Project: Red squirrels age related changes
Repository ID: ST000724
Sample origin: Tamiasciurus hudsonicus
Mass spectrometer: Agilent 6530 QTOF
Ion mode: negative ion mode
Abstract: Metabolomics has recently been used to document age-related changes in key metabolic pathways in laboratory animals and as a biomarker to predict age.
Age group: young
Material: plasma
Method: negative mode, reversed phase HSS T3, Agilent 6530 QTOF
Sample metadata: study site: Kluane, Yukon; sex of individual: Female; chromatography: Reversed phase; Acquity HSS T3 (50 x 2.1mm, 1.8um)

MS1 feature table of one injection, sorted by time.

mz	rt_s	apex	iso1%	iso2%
129.937	1299	2.0e3	-	-
648.274	1299	1.3e3	-	-
484.305	1300	2.5e3	-	-
455.245	1300	1.6e3	-	-
452.280	1300	1.3e3	-	-
525.339	1300	1.2e3	-	-
102.953	1300	2.5e3	-	-
119.908	1300	2.3e3	-	-
145.926	1300	2.0e3	-	-
465.270	1300	1.6e3	23	-
576.287	1301	2.8e3	48	-
475.292	1301	2.3e3	-	-
654.304	1301	1.5e3	46	-
317.213	1302	1.9e3	23	-
562.316	1302	6.1e3	32	-
349.237	1302	2.5e3	-	-
333.205	1303	5.0e3	27	-
375.240	1303	1.8e3	-	-
136.894	1303	1.6e3	-	-
552.287	1303	1.4e3	-	-
359.223	1303	6.3e3	27	-
323.222	1303	1.8e3	-	-
580.264	1303	1.4e3	-	-
578.259	1304	7.1e3	-	-
485.327	1304	5.8e3	30	15
606.303	1304	3.7e3	24	-
269.212	1304	2.4e3	-	-
481.283	1304	2.1e3	-	-
600.239	1304	1.5e3	-	-
566.250	1304	1.4e3	-	-
335.105	1304	1.3e3	-	-
335.224	1304	1.2e3	-	-
528.286	1304	7.1e3	28	33
467.300	1304	2.5e3	39	-
345.133	1304	2.4e3	-	-
596.276	1304	1.5e3	-	-
474.265	1305	2.3e3	-	-
401.232	1305	2.1e3	-	-
474.261	1306	2.5e3	-	-
248.961	1306	2.4e3	-	-
